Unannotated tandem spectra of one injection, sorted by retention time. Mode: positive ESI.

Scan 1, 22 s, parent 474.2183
Main peaks (15-100%): 86.096, 132.101, 145.048
Other peaks (0-15%): 87.100, 91.036, 97.027, 127.039, 132.073, 133.062, 133.103, 134.044, 163.059

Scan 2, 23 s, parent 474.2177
Main peaks (15-100%): 86.096, 132.101
Other peaks (0-15%): 87.098, 88.041, 91.039, 116.032, 127.040, 132.063, 133.060, 133.106, 134.050, 145.051, 212.057, 258.112

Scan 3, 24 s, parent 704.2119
Main peaks (15-100%): 163.059, 362.096, 365.105
Other peaks (0-15%): 145.049, 272.065, 281.070, 325.112, 343.124, 353.091, 363.098, 366.108

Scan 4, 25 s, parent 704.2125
Main peaks (15-100%): 362.096, 365.105
Other peaks (0-15%): 145.049, 163.059, 272.066, 325.114, 353.091, 363.097, 366.109

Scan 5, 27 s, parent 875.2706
Main peaks (15-100%): 362.096
Other peaks (0-15%): 281.070, 353.092, 363.099, 533.154, 533.656

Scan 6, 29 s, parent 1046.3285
Main peaks (15-100%): 362.097, 365.104, 533.154, 533.658
Other peaks (0-15%): 163.060, 325.115, 343.122, 353.090, 363.101, 534.156

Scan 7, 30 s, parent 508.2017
Main peaks (15-100%): 120.080, 166.086
Other peaks (0-15%): 121.082, 131.048, 145.050, 149.061, 167.091, 191.042, 365.104

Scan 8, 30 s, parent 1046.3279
Main peaks (15-100%): 362.097, 365.106, 533.154
Other peaks (0-15%): 163.061, 325.111, 343.121, 363.101, 364.091, 366.139, 533.657, 534.151

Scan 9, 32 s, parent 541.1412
Main peaks (15-100%): 234.992, 271.042, 277.001, 295.008, 300.996, 337.021, 379.033, 397.045
Other peaks (0-15%): 91.038, 97.026, 114.052, 115.038, 145.054, 190.017, 216.975, 275.004, 278.007, 280.049, 288.998, 289.053, 293.016, 338.025, 349.033, 352.074, 359.181, 398.040, 399.047, 517.093

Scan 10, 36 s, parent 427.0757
Main peaks (15-100%): 170.995, 182.032, 189.007, 219.021, 261.027, 272.061, 279.040
Other peaks (0-15%): 98.975, 140.984, 144.982, 154.029, 158.996, 161.012, 161.029, 177.007, 195.020, 201.007, 203.021, 207.015, 209.029, 238.040, 255.039, 262.034, 275.071, 281.065, 307.040, 321.048, 362.098

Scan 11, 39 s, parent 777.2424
Main peaks (15-100%): 277.001, 295.009, 353.094, 362.098, 365.104, 397.044, 433.018, 435.016, 435.124, 436.138
Other peaks (0-15%): 220.118, 234.990, 264.060, 272.063, 278.008, 278.998, 299.027, 329.034, 337.015, 344.080, 345.093, 354.089, 363.116, 386.100, 436.012, 437.128, 477.094, 521.079

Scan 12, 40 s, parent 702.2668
Main peaks (15-100%): 163.059, 325.113, 362.096
Other peaks (0-15%): 85.029, 127.038, 145.048, 263.062, 272.062, 281.069, 326.116, 343.123, 344.089, 353.094, 363.098, 365.105

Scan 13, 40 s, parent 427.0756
Main peaks (15-100%): 170.994, 185.010, 189.007, 201.004, 237.027, 261.028, 279.036
Other peaks (0-15%): 116.984, 140.022, 158.998, 167.027, 177.002, 179.034, 182.028, 194.996, 204.120, 207.026, 213.008, 219.018, 220.019, 255.045, 266.047, 272.057, 280.038, 280.073, 281.036, 311.125, 353.090

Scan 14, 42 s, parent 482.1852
Main peaks (15-100%): 140.068, 279.038
Other peaks (0-15%): 114.089, 141.072, 142.070, 167.033, 168.026, 187.019, 189.010, 196.010, 201.011, 215.012, 243.982, 254.009, 258.964, 335.079, 349.074, 362.096, 398.974, 466.069

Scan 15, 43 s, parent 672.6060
Main peaks (15-100%): 191.037, 200.042, 272.066, 321.054, 353.092, 362.096
Other peaks (0-15%): 179.036, 182.036, 199.012, 212.036, 214.948, 251.055, 263.056, 274.059, 279.038, 281.072, 282.069, 283.065, 302.070, 324.099, 332.083, 363.090, 365.156, 381.071, 422.476, 441.090, 622.040, 638.161

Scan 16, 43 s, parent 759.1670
Main peaks (15-100%): 261.026, 279.038, 321.050, 417.047, 419.046, 435.056, 437.057, 483.099, 603.140
Other peaks (0-15%): 138.053, 168.064, 204.100, 253.084, 259.105, 280.048, 322.052, 418.067, 436.059, 484.102, 485.137, 485.562, 486.020, 544.136, 544.660, 604.132, 607.142, 617.678, 660.959

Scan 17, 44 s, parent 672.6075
Main peaks (15-100%): 191.039, 272.065, 281.068, 321.049, 353.093, 362.096
Other peaks (0-15%): 161.030, 182.032, 219.031, 251.056, 261.032, 263.059, 279.041, 289.992, 295.982, 306.019, 317.084, 323.084, 332.088, 355.086, 363.056, 363.128, 365.106, 393.084, 407.086, 413.062, 483.100, 622.045

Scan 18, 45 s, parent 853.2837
Main peaks (15-100%): 204.086, 365.106, 511.163, 512.169
Other peaks (0-15%): 111.044, 138.055, 138.076, 145.045, 168.067, 186.075, 204.017, 235.107, 265.068, 326.118, 362.096, 366.136, 393.004, 394.103, 422.050, 447.239, 476.497, 497.980, 508.659, 513.169, 537.019, 550.530, 557.500, 604.143

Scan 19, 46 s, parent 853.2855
Main peaks (15-100%): 204.086, 511.164, 512.157
Other peaks (0-15%): 138.053, 168.066, 186.072, 277.049, 280.051, 309.079, 337.019, 349.006, 351.160, 362.093, 365.103, 366.108, 366.142, 389.061, 445.076, 449.993, 483.116, 500.327, 511.090, 511.230, 527.085, 560.995, 662.945, 740.356, 777.115

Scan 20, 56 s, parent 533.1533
Main peaks (15-100%): 191.038, 353.088, 362.095, 363.099
Other peaks (0-15%): 98.979, 131.012, 161.027, 179.992, 182.990, 213.006, 219.013, 228.055, 243.062, 261.026, 263.059, 279.042, 289.981, 298.944, 314.850, 318.000, 321.048, 323.074, 332.084, 364.103, 414.481, 435.155, 455.107, 493.958

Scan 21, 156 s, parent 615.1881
Main peaks (15-100%): 301.074, 337.104
Other peaks (0-15%): 204.039, 279.038, 279.092, 287.030, 337.201, 338.109, 339.125, 339.218, 358.165, 360.144, 377.055, 383.389, 384.966, 408.939, 435.345, 439.948, 440.235, 454.900, 462.976, 473.097, 495.970, 517.465, 524.297, 530.999, 553.252, 555.927

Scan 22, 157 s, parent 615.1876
Main peaks (15-100%): 337.105, 338.109
Other peaks (0-15%): 127.037, 136.076, 166.021, 218.011, 301.076, 345.422, 358.170, 379.053, 401.331, 408.688, 444.458, 506.557, 518.963, 530.901, 563.496, 602.042

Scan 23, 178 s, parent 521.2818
Main peaks (15-100%): 110.070, 136.076, 192.101, 207.117, 237.123, 383.202, 400.235
Other peaks (0-15%): 115.091, 141.101, 143.116, 169.096, 174.089, 175.118, 195.078, 212.117, 233.099, 235.130, 238.127, 267.160, 285.198, 299.136, 306.158, 314.880, 355.242, 370.221, 390.898, 401.226, 423.261

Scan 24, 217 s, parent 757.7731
Main peaks (15-100%): 115.087, 159.113, 198.125, 226.118, 226.156, 354.176, 380.740, 381.244, 383.208, 453.248, 606.329, 606.833, 607.330, 648.442, 660.345, 661.344
Other peaks (0-15%): 175.116, 227.122, 243.142, 400.227, 437.278, 438.311, 550.335, 552.317, 613.865, 663.414, 696.064, 712.929

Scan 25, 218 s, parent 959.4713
Main peaks (15-100%): 183.149, 211.144, 286.177, 287.176
Other peaks (0-15%): 171.109, 189.127, 215.142, 231.173, 385.245, 667.734, 733.976, 765.009, 824.111, 826.371, 830.392, 848.146, 858.399, 858.897, 858.962, 859.432, 859.694, 859.889, 863.380, 887.689, 887.917

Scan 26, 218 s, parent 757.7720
Main peaks (15-100%): 159.113, 198.124, 226.118, 226.155, 243.145, 354.176, 380.742, 383.204, 400.231, 453.246, 606.328, 606.831, 660.347, 661.348, 663.416
Other peaks (0-15%): 115.085, 175.118, 187.106, 227.119, 325.221, 425.250, 438.304, 451.268, 550.338, 552.314, 607.336, 648.442, 662.350

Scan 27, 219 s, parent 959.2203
Main peaks (15-100%): 183.153, 211.144, 286.175
Other peaks (0-15%): 184.152, 189.125, 287.189, 302.159, 385.184, 385.246, 464.232, 503.448, 576.620, 622.024, 635.856, 654.783, 672.329, 692.600, 730.832, 737.675, 796.116, 799.923, 801.413, 812.405, 858.397, 858.916, 869.662, 930.424, 932.477

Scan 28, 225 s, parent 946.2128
Main peaks (15-100%): 159.113, 198.121, 200.101, 201.089, 218.113, 226.117, 354.177, 414.235, 415.238, 453.249, 552.324, 613.339, 613.860, 614.356, 648.448, 663.406, 664.417, 712.941, 713.438, 756.445, 805.984, 806.485, 873.564
Other peaks (0-15%): 325.190, 550.337, 756.947, 849.520, 874.570

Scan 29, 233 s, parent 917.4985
Main peaks (15-100%): 136.076, 198.122, 226.117, 227.112, 270.185, 283.132, 340.184, 351.202, 352.208, 367.240, 378.213, 379.197, 452.216, 477.285, 478.265, 479.270, 591.349, 600.261, 608.383, 740.424, 786.493, 787.486, 804.485, 911.175, 911.496, 911.846, 912.483, 917.491

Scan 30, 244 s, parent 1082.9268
Main peaks (15-100%): 197.127, 228.135, 252.112, 280.167, 282.179, 298.176, 315.202, 415.256, 426.238, 448.231, 485.233, 572.323, 577.315, 598.319, 666.382, 691.354, 701.883, 711.401, 729.398, 758.419, 784.944, 785.445, 839.444, 839.958, 862.480, 933.518, 1043.561, 1082.919

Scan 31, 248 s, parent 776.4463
Main peaks (15-100%): 183.148, 211.144, 226.119, 243.144, 323.173, 354.178, 383.207, 660.347, 661.351, 759.411, 760.411
Other peaks (0-15%): 101.070, 175.120, 184.152, 198.122, 226.153, 227.121, 330.677, 355.185, 384.203, 400.228, 436.253, 453.242, 563.295, 598.318, 606.334, 606.826, 663.426

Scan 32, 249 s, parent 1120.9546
Main peaks (15-100%): 197.128, 199.180, 227.175, 243.110, 280.168, 298.174, 341.220, 372.156, 415.255, 426.236, 448.230, 485.239, 572.327, 598.320, 691.347, 711.406, 729.406, 784.943, 785.441, 785.942, 814.957, 824.487, 862.476, 863.481, 895.996, 896.492, 1109.095, 1120.955

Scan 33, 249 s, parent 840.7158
Main peaks (15-100%): 136.075, 169.132, 183.149, 197.128, 199.178, 205.117, 211.143, 212.104, 227.175, 230.112, 243.107, 252.110, 280.166, 298.179, 334.185, 372.152, 379.172, 415.253, 448.232, 456.272, 485.236, 519.264, 598.319, 615.356, 691.354, 711.396, 729.402, 740.372

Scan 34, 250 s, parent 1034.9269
Main peaks (15-100%): 183.148, 211.144, 226.121, 226.155, 323.170, 325.223, 408.259, 436.256, 606.325, 660.351, 661.346, 784.451, 840.993, 997.235, 997.567, 997.893, 1019.574, 1034.929
Other peaks (0-15%): 175.117, 204.084, 308.192, 354.169, 437.259, 453.244, 466.241, 606.836, 759.409, 965.221

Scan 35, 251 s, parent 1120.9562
Main peaks (15-100%): 183.148, 197.129, 199.182, 205.119, 227.176, 252.108, 298.176, 415.252, 426.234, 448.227, 572.327, 572.828, 589.299, 598.316, 666.373, 711.407, 729.403, 740.374, 784.940, 785.445, 785.947, 814.453, 814.962, 862.479, 863.484, 896.497, 1109.097, 1120.955

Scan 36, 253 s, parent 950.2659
Main peaks (15-100%): 136.075, 183.148, 197.129, 205.118, 211.143, 230.115, 277.194, 280.166, 282.181, 298.176, 305.185, 307.203, 317.186, 335.195, 365.210, 408.225, 415.255, 426.235, 448.229, 572.329, 572.827, 691.350, 729.403, 740.370, 862.476, 863.477, 868.967, 933.515

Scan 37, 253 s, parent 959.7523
Main peaks (15-100%): 86.097, 145.048, 164.107, 178.118, 194.117, 196.132, 277.191, 278.193, 305.184, 307.203, 317.185, 335.197, 353.213, 485.250, 789.408, 819.417, 897.713, 897.976, 898.238, 898.481, 901.232, 901.741, 902.242, 902.505, 905.234, 905.481, 905.732, 905.981

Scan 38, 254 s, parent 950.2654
Main peaks (15-100%): 101.068, 136.074, 169.133, 196.132, 197.129, 205.118, 211.145, 230.113, 280.166, 282.182, 298.175, 305.183, 307.201, 317.184, 335.193, 365.208, 413.734, 426.237, 443.224, 572.330, 729.404, 730.400, 740.377, 862.473, 863.486, 925.005, 925.510, 933.518

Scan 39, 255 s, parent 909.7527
Main peaks (15-100%): 136.076, 169.131, 197.128, 205.118, 230.137, 252.108, 277.192, 280.166, 282.181, 298.175, 305.185, 307.202, 317.184, 335.194, 365.205, 365.706, 408.215, 413.734, 426.234, 448.229, 464.224, 572.326, 572.838, 691.350, 729.400, 819.413, 854.418, 862.478

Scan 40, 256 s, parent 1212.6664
Main peaks (15-100%): 196.131, 230.109, 230.140, 277.191, 305.189, 307.202, 308.202, 317.181, 325.213, 335.196, 353.205, 418.269, 426.232, 636.368, 666.350, 784.930, 785.444, 862.477, 863.486, 1143.654, 1144.648, 1145.656, 1193.989, 1194.314, 1194.652, 1194.984, 1195.333, 1212.666

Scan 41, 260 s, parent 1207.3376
Main peaks (15-100%): 110.070, 291.206, 319.201, 432.284, 862.473, 863.488, 917.518, 998.553, 1143.655, 1188.657, 1188.998, 1189.321, 1189.656, 1189.995, 1190.328
Other peaks (0-15%): 214.142, 292.207, 415.254, 426.235, 546.332, 572.328, 784.941, 804.423, 916.513, 917.011, 999.050, 1144.650, 1207.333

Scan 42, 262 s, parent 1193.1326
Main peaks (15-100%): 138.054, 168.065, 186.075, 204.087, 366.137
Other peaks (0-15%): 126.054, 139.056, 144.070, 169.133, 187.078, 197.132, 205.089, 268.164, 325.186, 367.145, 396.227, 509.308, 510.309, 566.338, 622.390, 679.415, 693.429, 731.268, 792.510, 862.458, 862.496, 863.462, 1144.653

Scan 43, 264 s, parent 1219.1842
Main peaks (15-100%): 183.146, 226.116, 309.156, 323.172, 327.163, 440.250, 483.286, 493.273, 511.286, 512.297, 581.271, 624.372, 625.368, 721.417, 808.407, 825.433, 826.424, 841.951, 885.966, 886.480, 886.976, 946.531, 997.221, 997.560, 1050.535, 1051.563, 1205.354
Other peaks (0-15%): 227.119

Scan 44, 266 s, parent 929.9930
Main peaks (15-100%): 233.127, 239.102, 261.122, 336.154, 337.161
Other peaks (0-15%): 183.148, 211.143, 234.135, 262.125, 354.179, 473.234, 479.262, 519.290, 546.291, 547.286, 548.291, 564.319, 632.384, 656.842, 659.381, 660.372, 661.362, 675.328, 677.395, 678.392, 684.380, 823.428, 840.448

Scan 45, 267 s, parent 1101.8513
Main peaks (15-100%): 126.056, 138.054, 144.063, 168.065, 169.133, 186.076, 197.132, 204.085, 280.163, 325.190, 366.139, 367.139, 367.228, 396.220, 572.328, 622.387, 862.481
Other peaks (0-15%): 136.075, 183.152, 226.117, 268.164, 354.183, 397.227, 426.232, 509.309, 580.338, 785.439, 939.544

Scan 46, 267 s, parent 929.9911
Main peaks (15-100%): 233.129, 239.101, 261.121, 336.155, 337.160
Other peaks (0-15%): 136.074, 183.145, 222.082, 226.119, 354.177, 408.264, 447.257, 469.269, 519.292, 546.291, 547.290, 583.831, 632.368, 660.377, 677.396, 678.401, 705.380, 761.920, 819.657, 840.451, 841.474, 846.430, 859.150

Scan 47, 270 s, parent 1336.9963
Main peaks (15-100%): 211.142, 226.118, 339.200, 354.178, 453.248, 467.260, 552.311, 566.326, 572.326, 665.398, 739.416, 862.475, 1143.656, 1337.004
Other peaks (0-15%): 183.148, 426.232, 448.225, 454.247, 538.337, 666.345, 666.397, 738.922, 785.446, 866.477, 993.072, 1144.645, 1259.354, 1260.048

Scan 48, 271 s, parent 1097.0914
Main peaks (15-100%): 169.132, 197.128, 205.117, 211.141, 221.127, 249.122, 251.140, 269.153, 279.135, 280.136, 287.159, 297.144, 325.186, 396.222, 408.222, 415.256, 431.200, 448.225, 572.326, 862.475, 1043.078
Other peaks (0-15%): 230.110, 280.172, 282.182, 298.168, 426.234, 456.277, 933.506

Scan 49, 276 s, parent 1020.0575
Main peaks (15-100%): 143.117, 169.132, 171.112, 172.112, 183.149, 197.127, 200.103, 205.117, 268.165, 282.179, 325.187, 365.205, 368.232, 396.225, 397.231, 415.255, 448.227, 509.309, 510.314, 572.327, 572.838, 622.394, 862.475, 977.272, 977.525, 977.780, 978.025, 978.288

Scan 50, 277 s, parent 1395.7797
Main peaks (15-100%): 235.144, 236.150, 263.139, 658.358, 1377.448, 1377.758, 1378.103, 1378.437
Other peaks (0-15%): 264.144, 299.162, 317.173, 325.187, 396.222, 413.222, 415.264, 459.259, 509.314, 510.324, 587.312, 623.387, 771.429, 862.467, 863.476, 884.528, 1143.640, 1290.393, 1377.095, 1378.760

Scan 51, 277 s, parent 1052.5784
Main peaks (15-100%): 169.134, 197.126, 235.145, 236.147, 263.139, 264.142, 271.162, 298.177, 325.190, 448.235, 658.355, 862.476, 1039.075
Other peaks (0-15%): 172.092, 183.148, 205.114, 213.157, 253.160, 280.162, 386.222, 426.238, 529.295, 729.415, 771.437, 933.513, 1038.561, 1038.817, 1039.312

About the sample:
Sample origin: Homo sapiens
Acquired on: maXis
Extract: methanol-water (4:1)
Clinical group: healthy
Material: breast milk
Method: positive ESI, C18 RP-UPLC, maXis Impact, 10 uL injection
